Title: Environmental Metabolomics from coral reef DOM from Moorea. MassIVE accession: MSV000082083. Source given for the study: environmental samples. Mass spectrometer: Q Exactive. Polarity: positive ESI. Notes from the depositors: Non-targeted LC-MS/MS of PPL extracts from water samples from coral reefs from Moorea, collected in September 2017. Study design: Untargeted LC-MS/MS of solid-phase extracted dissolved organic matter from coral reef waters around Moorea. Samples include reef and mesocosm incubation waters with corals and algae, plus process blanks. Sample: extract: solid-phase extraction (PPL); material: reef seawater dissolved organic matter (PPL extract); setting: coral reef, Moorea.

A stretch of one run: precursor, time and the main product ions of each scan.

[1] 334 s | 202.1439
```text
ion 79.054: 6
ion 83.086: 10
ion 93.070: 5
ion 97.101: 33
ion 107.086: 29
ion 124.112: 9
ion 125.096: 47
ion 135.080: 25
ion 142.123: 13
ion 152.107: 11
ion 153.091: 22
ion 170.118: 100
```

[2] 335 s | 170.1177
```text
ion 79.054: 41
ion 81.070: 12
ion 83.086: 55
ion 86.060: 13
ion 93.070: 20
ion 97.101: 99
ion 100.112: 13
ion 107.086: 94
ion 109.101: 11
ion 124.112: 54
ion 125.096: 100
ion 128.071: 6
ion 135.081: 45
ion 138.001: 7
ion 142.123: 32
ion 152.107: 14
ion 153.091: 19
ion 170.118: 88
```

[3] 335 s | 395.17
```text
ion 109.065: 33
ion 117.055: 32
ion 201.092: 37
ion 211.113: 39
ion 215.107: 36
ion 243.138: 36
ion 257.117: 49
ion 271.133: 60
ion 285.149: 41
ion 299.128: 45
ion 313.143: 43
ion 317.140: 46
ion 331.154: 60
ion 349.165: 38
ion 359.149: 53
ion 363.150: 47
ion 377.161: 73
ion 395.171: 100
```

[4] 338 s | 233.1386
```text
ion 83.049: 12
ion 95.086: 5
ion 97.065: 9
ion 101.060: 7
ion 105.070: 11
ion 111.044: 88
ion 115.075: 67
ion 123.081: 36
ion 129.055: 28
ion 133.065: 4
ion 143.070: 76
ion 151.076: 100
ion 161.081: 68
ion 173.096: 4
ion 183.102: 19
ion 215.070: 3
ion 215.128: 4
```

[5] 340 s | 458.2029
```text
ion 117.055: 76
ion 257.118: 44
ion 285.112: 50
ion 317.139: 58
ion 327.123: 47
ion 331.117: 56
ion 345.134: 71
ion 359.149: 51
ion 363.145: 75
ion 373.128: 54
ion 377.160: 92
ion 387.139: 47
ion 391.137: 75
ion 395.176: 48
ion 405.152: 87
ion 409.149: 53
ion 423.166: 100
ion 441.177: 47
```

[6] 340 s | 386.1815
```text
ion 87.044: 29
ion 101.060: 48
ion 245.118: 31
ion 259.132: 34
ion 273.112: 33
ion 277.144: 24
ion 287.128: 31
ion 291.123: 44
ion 305.138: 73
ion 309.134: 28
ion 319.118: 34
ion 323.149: 57
ion 333.133: 52
ion 333.170: 35
ion 337.129: 40
ion 351.144: 100
ion 351.182: 36
ion 369.155: 56
```

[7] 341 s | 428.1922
```text
ion 227.107: 24
ion 231.102: 25
ion 269.118: 26
ion 273.113: 32
ion 287.128: 29
ion 301.143: 26
ion 315.123: 43
ion 329.139: 33
ion 333.134: 42
ion 347.150: 63
ion 351.143: 35
ion 361.128: 44
ion 365.161: 47
ion 375.141: 56
ion 375.187: 36
ion 379.138: 52
ion 393.154: 100
ion 411.165: 48
```

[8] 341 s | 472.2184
```text
ion 104.071: 68
ion 117.055: 56
ion 227.108: 48
ion 255.101: 51
ion 280.154: 73
ion 287.128: 45
ion 299.127: 50
ion 313.143: 57
ion 341.139: 52
ion 359.150: 69
ion 373.165: 67
ion 377.164: 54
ion 387.145: 60
ion 391.180: 50
ion 401.157: 46
ion 405.159: 66
ion 419.172: 100
ion 437.188: 89
```

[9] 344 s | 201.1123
```text
ion 79.054: 6
ion 81.070: 8
ion 95.086: 17
ion 105.070: 20
ion 123.081: 93
ion 133.065: 7
ion 141.091: 4
ion 151.076: 100
ion 169.086: 4
ion 183.102: 7
```

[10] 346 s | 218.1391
```text
ion 95.086: 5
ion 105.070: 8
ion 123.081: 36
ion 141.091: 4
ion 151.076: 100
ion 169.086: 6
ion 183.102: 29
ion 187.097: 6
ion 201.112: 15
```

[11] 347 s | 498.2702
```text
ion 330.170: 4
ion 362.197: 28
ion 394.223: 73
ion 498.271: 100
```

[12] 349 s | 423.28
```text
ion 87.044: 75
ion 89.060: 100
ion 107.085: 50
ion 123.081: 43
ion 133.086: 67
ion 157.101: 50
ion 215.107: 45
ion 237.129: 45
ion 239.107: 45
ion 299.128: 60
ion 313.143: 54
ion 327.124: 48
ion 345.132: 46
ion 359.151: 54
ion 369.169: 45
ion 391.139: 47
ion 405.150: 78
ion 405.195: 46
```

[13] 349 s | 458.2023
```text
ion 89.060: 26
ion 103.076: 17
ion 117.055: 100
ion 131.071: 22
ion 133.086: 12
ion 147.102: 10
ion 161.082: 9
ion 257.117: 8
ion 285.113: 8
ion 345.134: 12
ion 359.151: 10
ion 363.145: 12
ion 377.161: 11
ion 391.138: 11
ion 405.151: 15
ion 409.151: 11
ion 423.166: 18
ion 447.348: 8
```

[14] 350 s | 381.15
```text
ion 111.044: 27
ion 215.107: 24
ion 229.123: 30
ion 243.102: 21
ion 243.138: 24
ion 257.118: 31
ion 271.134: 32
ion 285.113: 23
ion 285.150: 24
ion 299.129: 25
ion 303.124: 29
ion 317.140: 34
ion 335.151: 27
ion 345.172: 30
ion 349.132: 21
ion 363.138: 28
ion 363.185: 34
ion 381.155: 100
```

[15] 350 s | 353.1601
```text
ion 119.086: 26
ion 173.096: 30
ion 187.112: 36
ion 201.091: 27
ion 215.107: 33
ion 229.122: 43
ion 243.137: 28
ion 247.133: 26
ion 261.113: 26
ion 271.133: 25
ion 275.128: 38
ion 289.144: 35
ion 293.139: 25
ion 303.124: 25
ion 307.154: 37
ion 317.139: 28
ion 335.150: 50
ion 353.159: 100
```

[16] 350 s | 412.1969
```text
ion 157.101: 15
ion 271.134: 22
ion 285.149: 16
ion 299.129: 23
ion 303.160: 17
ion 313.144: 30
ion 317.140: 32
ion 331.155: 52
ion 335.150: 17
ion 341.140: 16
ion 345.135: 24
ion 349.166: 38
ion 359.150: 48
ion 359.188: 15
ion 363.144: 26
ion 377.122: 15
ion 377.161: 100
ion 395.173: 51
```

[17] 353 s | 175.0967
```text
ion 83.049: 17
ion 97.065: 13
ion 111.044: 100
ion 115.075: 94
ion 129.055: 36
ion 143.070: 37
ion 161.081: 22
```

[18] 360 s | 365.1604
```text
ion 99.044: 42
ion 157.101: 23
ion 159.066: 24
ion 187.112: 21
ion 213.128: 21
ion 227.106: 22
ion 241.123: 27
ion 259.133: 25
ion 269.119: 20
ion 273.149: 23
ion 287.128: 36
ion 301.144: 37
ion 305.139: 22
ion 319.154: 27
ion 329.139: 24
ion 333.140: 25
ion 347.150: 40
ion 365.159: 100
```

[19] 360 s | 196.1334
```text
ion 150.092: 11
ion 150.128: 3
ion 164.107: 6
ion 178.123: 100
ion 196.133: 98
```

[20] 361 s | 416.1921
```text
ion 201.091: 40
ion 243.102: 44
ion 261.113: 49
ion 275.129: 42
ion 289.107: 43
ion 303.123: 71
ion 307.118: 44
ion 317.139: 54
ion 321.134: 87
ion 331.117: 51
ion 335.149: 79
ion 339.145: 58
ion 349.129: 88
ion 353.160: 63
ion 363.142: 68
ion 367.139: 92
ion 381.153: 100
ion 381.201: 48
```

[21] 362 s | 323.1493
```text
ion 95.049: 20
ion 109.065: 21
ion 145.101: 19
ion 157.101: 23
ion 159.117: 21
ion 161.096: 24
ion 171.117: 22
ion 199.112: 21
ion 217.123: 26
ion 231.102: 20
ion 245.117: 25
ion 259.133: 26
ion 263.128: 22
ion 265.143: 20
ion 277.144: 26
ion 287.128: 19
ion 305.139: 35
ion 323.149: 100
```

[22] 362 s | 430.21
```text
ion 89.060: 59
ion 257.118: 50
ion 271.133: 43
ion 275.128: 44
ion 285.112: 41
ion 299.128: 46
ion 303.122: 57
ion 317.139: 66
ion 321.134: 41
ion 331.154: 42
ion 335.149: 60
ion 345.134: 43
ion 349.128: 42
ion 349.167: 47
ion 363.146: 59
ion 377.160: 79
ion 381.158: 69
ion 395.173: 100
```

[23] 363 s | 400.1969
```text
ion 245.117: 28
ion 259.133: 35
ion 273.113: 29
ion 273.147: 26
ion 287.128: 48
ion 291.123: 27
ion 301.143: 38
ion 305.138: 42
ion 319.154: 64
ion 323.149: 28
ion 333.133: 44
ion 337.165: 48
ion 347.149: 68
ion 347.187: 28
ion 351.145: 51
ion 365.159: 100
ion 382.190: 29
ion 383.173: 52
```

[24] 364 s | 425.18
```text
ion 107.086: 44
ion 109.065: 41
ion 189.092: 39
ion 199.112: 39
ion 203.107: 39
ion 215.108: 39
ion 227.107: 38
ion 273.147: 44
ion 283.133: 38
ion 287.128: 44
ion 301.144: 42
ion 315.123: 44
ion 329.139: 56
ion 347.150: 49
ion 389.159: 38
ion 390.159: 44
ion 407.170: 55
ion 425.184: 100
```

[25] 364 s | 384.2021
```text
ion 131.071: 19
ion 229.122: 19
ion 243.138: 26
ion 271.133: 25
ion 285.149: 22
ion 289.143: 26
ion 303.123: 20
ion 303.159: 68
ion 317.139: 23
ion 321.133: 26
ion 321.170: 50
ion 331.154: 63
ion 335.150: 23
ion 349.128: 31
ion 349.165: 100
ion 367.138: 31
ion 367.176: 49
ion 384.205: 26
```

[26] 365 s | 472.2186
```text
ion 87.044: 60
ion 101.060: 40
ion 117.055: 71
ion 154.123: 38
ion 299.128: 40
ion 317.138: 47
ion 331.118: 39
ion 331.152: 43
ion 359.150: 64
ion 377.117: 42
ion 377.164: 56
ion 387.143: 47
ion 391.179: 42
ion 405.158: 57
ion 419.168: 65
ion 423.170: 57
ion 437.184: 100
ion 472.213: 38
```

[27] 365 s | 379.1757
```text
ion 171.117: 23
ion 213.128: 20
ion 227.107: 22
ion 227.143: 21
ion 241.122: 30
ion 255.138: 28
ion 259.133: 22
ion 269.154: 25
ion 273.149: 25
ion 283.133: 25
ion 301.144: 28
ion 315.159: 41
ion 333.170: 27
ion 343.155: 36
ion 347.155: 21
ion 361.127: 28
ion 361.166: 55
ion 379.176: 100
```

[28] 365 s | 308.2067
```text
ion 81.070: 12
ion 89.060: 38
ion 99.081: 57
ion 109.065: 14
ion 133.086: 28
ion 141.091: 100
ion 151.097: 37
ion 153.091: 9
ion 171.102: 6
ion 259.154: 4
```

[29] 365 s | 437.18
```text
ion 95.049: 16
ion 109.065: 17
ion 185.096: 17
ion 199.112: 15
ion 253.123: 15
ion 267.138: 17
ion 271.133: 15
ion 295.134: 16
ion 313.144: 22
ion 327.160: 15
ion 341.138: 19
ion 355.154: 16
ion 359.148: 18
ion 391.177: 17
ion 401.197: 15
ion 405.160: 17
ion 419.166: 29
ion 437.183: 100
```

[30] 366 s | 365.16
```text
ion 99.044: 35
ion 117.055: 42
ion 199.111: 20
ion 213.127: 19
ion 241.122: 27
ion 259.133: 22
ion 269.118: 19
ion 287.128: 31
ion 301.114: 21
ion 301.144: 24
ion 305.139: 20
ion 319.154: 33
ion 329.138: 21
ion 329.174: 25
ion 333.137: 22
ion 347.150: 43
ion 347.187: 26
ion 365.159: 100
```

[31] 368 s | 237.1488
```text
ion 93.070: 7
ion 99.044: 7
ion 107.086: 9
ion 109.065: 9
ion 119.086: 8
ion 121.065: 6
ion 131.086: 9
ion 135.081: 9
ion 145.101: 7
ion 149.096: 7
ion 159.117: 25
ion 163.076: 13
ion 177.091: 12
ion 177.127: 11
ion 181.086: 12
ion 191.107: 8
ion 219.138: 17
ion 237.149: 100
```

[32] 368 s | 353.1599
```text
ion 171.117: 35
ion 173.096: 48
ion 187.112: 37
ion 215.106: 47
ion 229.123: 53
ion 243.138: 34
ion 247.132: 39
ion 257.118: 43
ion 257.153: 33
ion 271.133: 33
ion 275.128: 50
ion 289.144: 44
ion 293.139: 34
ion 307.154: 41
ion 317.139: 39
ion 321.137: 33
ion 335.149: 67
ion 353.159: 100
```

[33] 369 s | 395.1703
```text
ion 145.102: 18
ion 157.102: 22
ion 159.117: 18
ion 171.117: 19
ion 211.112: 18
ion 215.107: 20
ion 229.123: 19
ion 243.139: 20
ion 253.123: 18
ion 257.117: 20
ion 271.133: 27
ion 297.185: 20
ion 317.139: 22
ion 331.157: 28
ion 359.149: 24
ion 363.150: 18
ion 377.158: 39
ion 395.172: 100
```

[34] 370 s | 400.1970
```text
ion 204.175: 25
ion 245.117: 23
ion 259.132: 29
ion 273.148: 29
ion 287.128: 39
ion 301.144: 33
ion 305.138: 45
ion 315.123: 26
ion 319.154: 45
ion 323.150: 25
ion 333.134: 45
ion 337.165: 31
ion 347.149: 46
ion 347.186: 28
ion 351.145: 43
ion 365.160: 100
ion 382.188: 24
ion 383.171: 53
```

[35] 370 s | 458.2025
```text
ion 275.128: 40
ion 285.112: 50
ion 303.122: 64
ion 317.139: 58
ion 327.123: 43
ion 345.133: 46
ion 359.150: 51
ion 363.145: 60
ion 373.128: 52
ion 377.161: 69
ion 381.155: 40
ion 391.137: 84
ion 405.148: 75
ion 405.193: 42
ion 409.147: 98
ion 423.161: 100
ion 441.174: 40
ion 447.345: 49
```

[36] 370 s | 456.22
```text
ion 283.133: 46
ion 287.128: 46
ion 315.123: 50
ion 329.138: 46
ion 343.155: 65
ion 357.170: 56
ion 361.127: 46
ion 361.167: 59
ion 375.185: 60
ion 385.164: 45
ion 389.114: 47
ion 389.166: 43
ion 403.177: 100
ion 407.124: 53
ion 407.171: 54
ion 421.147: 82
ion 421.195: 100
ion 439.198: 55
```

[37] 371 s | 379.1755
```text
ion 109.065: 21
ion 119.086: 23
ion 173.096: 21
ion 199.113: 23
ion 213.127: 22
ion 227.107: 28
ion 241.123: 27
ion 255.138: 23
ion 269.153: 26
ion 287.129: 26
ion 297.148: 27
ion 301.144: 30
ion 315.159: 31
ion 333.171: 29
ion 343.154: 34
ion 347.154: 26
ion 361.166: 57
ion 379.176: 100
```

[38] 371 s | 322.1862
```text
ion 81.070: 10
ion 109.065: 21
ion 117.055: 30
ion 153.091: 100
ion 161.081: 6
```

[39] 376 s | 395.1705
```text
ion 119.085: 29
ion 157.102: 29
ion 173.097: 28
ion 215.107: 37
ion 229.122: 36
ion 257.118: 33
ion 271.134: 40
ion 285.149: 37
ion 299.128: 40
ion 317.139: 45
ion 331.156: 32
ion 335.207: 35
ion 359.149: 44
ion 363.146: 31
ion 363.196: 44
ion 363.229: 38
ion 377.157: 60
ion 395.170: 100
```

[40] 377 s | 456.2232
```text
ion 297.148: 43
ion 315.123: 42
ion 329.139: 46
ion 343.118: 45
ion 343.155: 73
ion 357.170: 62
ion 361.130: 43
ion 361.166: 58
ion 371.150: 50
ion 375.185: 54
ion 389.164: 57
ion 393.150: 48
ion 403.177: 77
ion 407.124: 45
ion 407.179: 47
ion 421.146: 58
ion 421.194: 100
ion 439.149: 51
```

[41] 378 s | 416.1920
```text
ion 243.102: 52
ion 261.111: 58
ion 275.129: 63
ion 289.108: 51
ion 289.144: 43
ion 303.123: 66
ion 303.159: 50
ion 321.134: 94
ion 335.149: 58
ion 349.128: 70
ion 349.166: 46
ion 353.160: 46
ion 363.141: 64
ion 363.186: 52
ion 367.137: 60
ion 381.151: 100
ion 381.200: 56
ion 399.165: 46
```

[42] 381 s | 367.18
```text
ion 109.065: 40
ion 117.055: 43
ion 145.101: 37
ion 153.091: 73
ion 154.095: 74
ion 171.117: 43
ion 201.091: 39
ion 215.107: 37
ion 229.122: 49
ion 243.139: 53
ion 257.118: 40
ion 271.133: 44
ion 289.143: 46
ion 303.159: 53
ion 317.139: 43
ion 331.154: 42
ion 349.165: 62
ion 367.175: 100
```

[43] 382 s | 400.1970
```text
ion 101.060: 29
ion 117.055: 24
ion 245.118: 24
ion 259.133: 31
ion 273.112: 30
ion 287.128: 45
ion 291.123: 26
ion 305.138: 41
ion 315.122: 27
ion 319.154: 54
ion 333.133: 44
ion 337.165: 34
ion 347.149: 43
ion 347.186: 25
ion 351.144: 49
ion 365.160: 100
ion 365.197: 25
ion 383.170: 49
```

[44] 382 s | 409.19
```text
ion 99.044: 37
ion 107.086: 33
ion 163.075: 34
ion 171.117: 41
ion 173.096: 38
ion 187.111: 34
ion 215.107: 36
ion 243.138: 44
ion 257.118: 35
ion 271.134: 34
ion 285.148: 37
ion 299.164: 35
ion 313.144: 46
ion 331.154: 43
ion 345.172: 46
ion 373.162: 40
ion 391.179: 44
ion 409.188: 100
```

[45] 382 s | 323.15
```text
ion 117.055: 32
ion 119.086: 26
ion 145.101: 27
ion 149.024: 27
ion 157.101: 29
ion 185.096: 26
ion 199.111: 30
ion 203.107: 34
ion 217.122: 37
ion 227.107: 28
ion 231.102: 27
ion 231.138: 33
ion 245.118: 39
ion 259.133: 42
ion 277.144: 36
ion 305.138: 53
ion 305.175: 36
ion 323.148: 100
```

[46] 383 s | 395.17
```text
ion 145.101: 22
ion 171.117: 23
ion 187.111: 21
ion 213.128: 23
ion 229.123: 28
ion 243.138: 20
ion 257.118: 29
ion 271.133: 28
ion 285.149: 28
ion 299.128: 28
ion 303.159: 20
ion 317.139: 25
ion 331.155: 29
ion 345.133: 24
ion 359.146: 26
ion 363.144: 22
ion 377.157: 38
ion 395.170: 100
```

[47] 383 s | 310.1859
```text
ion 115.075: 80
ion 117.055: 100
ion 161.081: 26
ion 261.133: 3
```

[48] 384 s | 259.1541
```text
ion 79.054: 9
ion 81.070: 7
ion 83.086: 16
ion 93.070: 8
ion 97.101: 72
ion 107.086: 27
ion 109.101: 4
ion 125.096: 100
ion 135.081: 20
ion 153.091: 17
ion 157.122: 6
ion 171.102: 15
ion 185.118: 3
ion 189.112: 43
ion 203.128: 41
ion 259.154: 52
```

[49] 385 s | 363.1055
```text
ion 107.086: 6
ion 157.048: 8
ion 169.101: 6
ion 171.117: 7
ion 187.112: 6
ion 229.123: 6
ion 239.143: 6
ion 257.154: 6
ion 271.134: 7
ion 285.149: 9
ion 299.128: 6
ion 299.164: 9
ion 305.063: 6
ion 317.175: 7
ion 327.159: 6
ion 345.133: 7
ion 345.171: 13
ion 363.105: 100
```

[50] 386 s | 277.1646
```text
ion 79.054: 5
ion 81.070: 6
ion 83.086: 15
ion 93.070: 9
ion 97.101: 63
ion 107.086: 28
ion 125.096: 100
ion 135.081: 25
ion 153.091: 20
ion 157.122: 8
ion 171.102: 13
ion 185.117: 6
ion 189.112: 30
ion 203.128: 66
ion 217.123: 5
ion 227.128: 30
ion 245.138: 10
ion 259.154: 51
```

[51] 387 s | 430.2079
```text
ion 161.096: 42
ion 257.117: 47
ion 275.128: 47
ion 285.112: 46
ion 289.143: 38
ion 299.128: 47
ion 303.122: 55
ion 317.139: 72
ion 331.154: 43
ion 335.149: 90
ion 345.134: 59
ion 349.165: 49
ion 353.160: 43
ion 363.144: 74
ion 367.177: 40
ion 377.158: 84
ion 381.157: 95
ion 395.171: 100
```

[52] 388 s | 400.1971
```text
ion 117.055: 37
ion 204.175: 32
ion 245.118: 32
ion 259.133: 48
ion 273.112: 35
ion 287.127: 49
ion 291.123: 28
ion 301.142: 31
ion 305.138: 49
ion 319.154: 57
ion 323.149: 30
ion 333.133: 60
ion 337.165: 65
ion 347.149: 48
ion 347.186: 35
ion 351.144: 76
ion 365.159: 100
ion 383.171: 64
```

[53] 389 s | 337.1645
```text
ion 119.086: 27
ion 143.086: 26
ion 145.101: 30
ion 161.096: 32
ion 171.117: 32
ion 173.097: 28
ion 199.112: 30
ion 213.127: 27
ion 217.122: 30
ion 231.138: 28
ion 241.123: 26
ion 259.133: 43
ion 273.148: 47
ion 287.128: 30
ion 291.159: 36
ion 301.143: 40
ion 319.154: 68
ion 337.165: 100
```

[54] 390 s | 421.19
```text
ion 105.070: 13
ion 119.086: 13
ion 145.102: 13
ion 159.081: 13
ion 173.096: 13
ion 217.179: 14
ion 243.139: 13
ion 283.133: 17
ion 297.149: 20
ion 311.165: 15
ion 315.159: 13
ion 325.143: 15
ion 329.140: 15
ion 343.155: 18
ion 385.165: 14
ion 389.163: 14
ion 403.173: 19
ion 421.191: 100
```

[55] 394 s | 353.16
```text
ion 81.070: 43
ion 109.065: 54
ion 153.091: 52
ion 154.095: 42
ion 173.096: 36
ion 187.112: 42
ion 215.108: 44
ion 229.123: 57
ion 233.117: 38
ion 235.090: 64
ion 243.139: 37
ion 275.127: 68
ion 289.145: 39
ion 317.136: 69
ion 317.176: 36
ion 335.148: 95
ion 335.188: 40
ion 353.161: 100
```

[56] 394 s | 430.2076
```text
ion 135.080: 54
ion 149.024: 41
ion 171.065: 45
ion 207.065: 48
ion 275.128: 41
ion 285.112: 47
ion 303.123: 52
ion 317.139: 71
ion 321.133: 44
ion 331.154: 38
ion 335.149: 70
ion 345.133: 41
ion 349.166: 48
ion 363.144: 74
ion 377.159: 60
ion 381.157: 90
ion 395.170: 100
ion 413.187: 44
```

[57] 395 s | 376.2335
```text
ion 89.060: 58
ion 93.070: 19
ion 116.071: 11
ion 121.065: 100
ion 133.086: 37
ion 147.080: 9
ion 165.091: 58
ion 177.112: 10
ion 190.108: 10
ion 203.106: 5
ion 209.117: 19
ion 249.111: 5
ion 263.127: 5
ion 267.120: 5
ion 281.139: 6
ion 309.133: 10
ion 327.144: 6
ion 359.208: 29
```

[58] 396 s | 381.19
```text
ion 119.086: 12
ion 157.102: 13
ion 159.117: 12
ion 173.097: 13
ion 187.112: 13
ion 215.108: 13
ion 229.123: 14
ion 257.118: 12
ion 257.154: 12
ion 285.149: 24
ion 303.122: 13
ion 303.159: 14
ion 317.175: 13
ion 345.170: 15
ion 349.125: 15
ion 363.142: 17
ion 363.182: 23
ion 381.190: 100
```

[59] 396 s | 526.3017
```text
ion 358.202: 5
ion 390.228: 27
ion 422.254: 69
ion 491.226: 2
ion 526.302: 100
```

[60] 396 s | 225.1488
```text
ion 95.086: 4
ion 105.070: 6
ion 107.086: 6
ion 109.065: 4
ion 109.101: 5
ion 119.086: 6
ion 121.101: 100
ion 123.081: 5
ion 137.096: 5
ion 147.081: 4
ion 149.096: 8
ion 151.076: 5
ion 161.133: 13
ion 165.091: 9
ion 179.143: 10
ion 193.086: 5
ion 207.138: 41
ion 225.148: 21
```

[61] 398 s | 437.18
```text
ion 109.065: 17
ion 119.086: 14
ion 123.081: 18
ion 135.081: 18
ion 145.101: 16
ion 183.117: 14
ion 211.113: 14
ion 253.122: 15
ion 271.133: 13
ion 295.133: 14
ion 299.127: 18
ion 313.143: 15
ion 341.175: 13
ion 359.149: 15
ion 401.197: 14
ion 405.151: 18
ion 419.165: 20
ion 437.179: 100
```

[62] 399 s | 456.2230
```text
ion 213.091: 40
ion 241.123: 36
ion 283.133: 36
ion 301.144: 39
ion 311.127: 36
ion 315.159: 43
ion 329.139: 49
ion 343.155: 82
ion 357.169: 39
ion 361.165: 81
ion 371.149: 37
ion 375.183: 61
ion 389.160: 64
ion 393.192: 36
ion 403.171: 59
ion 407.132: 36
ion 407.177: 59
ion 421.190: 100
```

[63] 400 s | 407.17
```text
ion 109.065: 17
ion 119.086: 18
ion 159.118: 17
ion 161.097: 17
ion 195.118: 17
ion 213.128: 17
ion 241.123: 18
ion 255.138: 17
ion 269.154: 17
ion 283.133: 22
ion 297.150: 18
ion 329.139: 21
ion 343.157: 25
ion 343.189: 21
ion 375.144: 23
ion 389.154: 23
ion 389.205: 21
ion 407.169: 100
```

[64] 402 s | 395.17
```text
ion 159.080: 28
ion 171.117: 32
ion 173.096: 29
ion 187.112: 28
ion 211.112: 29
ion 229.123: 35
ion 243.138: 29
ion 257.118: 28
ion 271.133: 36
ion 285.149: 32
ion 299.128: 42
ion 317.139: 46
ion 331.154: 34
ion 345.133: 29
ion 359.148: 31
ion 363.139: 31
ion 377.157: 50
ion 395.167: 100
```

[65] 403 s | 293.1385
```text
ion 87.044: 3
ion 119.086: 3
ion 145.101: 4
ion 149.024: 100
ion 161.060: 3
ion 173.096: 3
ion 207.065: 63
ion 215.107: 4
ion 233.117: 4
ion 247.133: 4
ion 275.128: 4
ion 275.160: 3
ion 293.138: 29
```

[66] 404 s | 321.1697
```text
ion 109.065: 19
ion 133.102: 17
ion 145.101: 22
ion 157.102: 22
ion 159.117: 24
ion 173.097: 21
ion 187.112: 16
ion 201.091: 17
ion 201.128: 18
ion 215.145: 20
ion 229.122: 19
ion 243.139: 25
ion 257.154: 28
ion 261.149: 20
ion 275.164: 27
ion 285.149: 22
ion 303.159: 54
ion 321.170: 100
```

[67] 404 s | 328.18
```text
ion 119.086: 7
ion 147.080: 4
ion 149.024: 100
ion 166.099: 4
ion 187.112: 4
ion 205.123: 4
ion 207.066: 28
ion 215.108: 4
ion 233.118: 7
ion 247.132: 5
ion 251.128: 5
ion 261.113: 7
ion 265.142: 6
ion 279.123: 7
ion 293.138: 37
ion 293.174: 4
ion 311.148: 11
ion 328.183: 5
```

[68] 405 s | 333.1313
```text
ion 95.086: 7
ion 119.086: 7
ion 145.101: 7
ion 157.101: 8
ion 173.096: 8
ion 199.112: 8
ion 213.127: 11
ion 227.143: 9
ion 241.123: 9
ion 255.138: 12
ion 259.132: 7
ion 269.154: 10
ion 273.149: 12
ion 287.129: 7
ion 287.165: 15
ion 297.149: 9
ion 315.159: 16
ion 333.132: 100
```

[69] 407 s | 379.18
```text
ion 145.102: 21
ion 171.117: 19
ion 173.096: 23
ion 183.117: 18
ion 199.112: 25
ion 227.108: 23
ion 255.139: 24
ion 269.119: 18
ion 273.149: 22
ion 283.133: 28
ion 301.143: 29
ion 315.159: 22
ion 319.155: 20
ion 333.170: 26
ion 343.155: 24
ion 347.152: 19
ion 361.163: 34
ion 379.175: 100
```

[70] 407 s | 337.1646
```text
ion 119.086: 29
ion 157.102: 32
ion 189.091: 30
ion 199.112: 28
ion 217.123: 38
ion 231.139: 32
ion 241.122: 32
ion 245.117: 34
ion 245.155: 29
ion 259.133: 45
ion 273.149: 47
ion 291.159: 36
ion 301.144: 36
ion 301.180: 31
ion 305.139: 33
ion 319.154: 65
ion 319.190: 28
ion 337.164: 100
```

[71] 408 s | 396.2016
```text
ion 241.124: 28
ion 255.138: 34
ion 257.155: 23
ion 259.133: 20
ion 269.154: 22
ion 273.149: 27
ion 283.134: 28
ion 301.144: 43
ion 315.160: 48
ion 319.154: 61
ion 329.139: 36
ion 333.171: 38
ion 343.154: 45
ion 343.192: 21
ion 347.150: 50
ion 361.165: 100
ion 364.177: 52
ion 379.177: 82
```

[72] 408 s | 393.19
```text
ion 79.055: 70
ion 81.070: 64
ion 91.054: 73
ion 93.070: 76
ion 105.070: 59
ion 107.086: 68
ion 119.086: 86
ion 131.085: 100
ion 237.128: 60
ion 297.113: 62
ion 297.149: 62
ion 315.159: 84
ion 329.175: 82
ion 333.134: 59
ion 357.171: 74
ion 361.171: 64
ion 375.138: 60
ion 375.182: 84
```

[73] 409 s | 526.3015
```text
ion 353.139: 2
ion 358.204: 5
ion 390.228: 26
ion 422.255: 64
ion 447.351: 2
ion 526.303: 100
```

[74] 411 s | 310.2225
```text
ion 83.086: 24
ion 89.060: 76
ion 99.044: 3
ion 111.081: 11
ion 133.086: 100
ion 143.107: 71
ion 155.107: 18
ion 261.170: 59
```
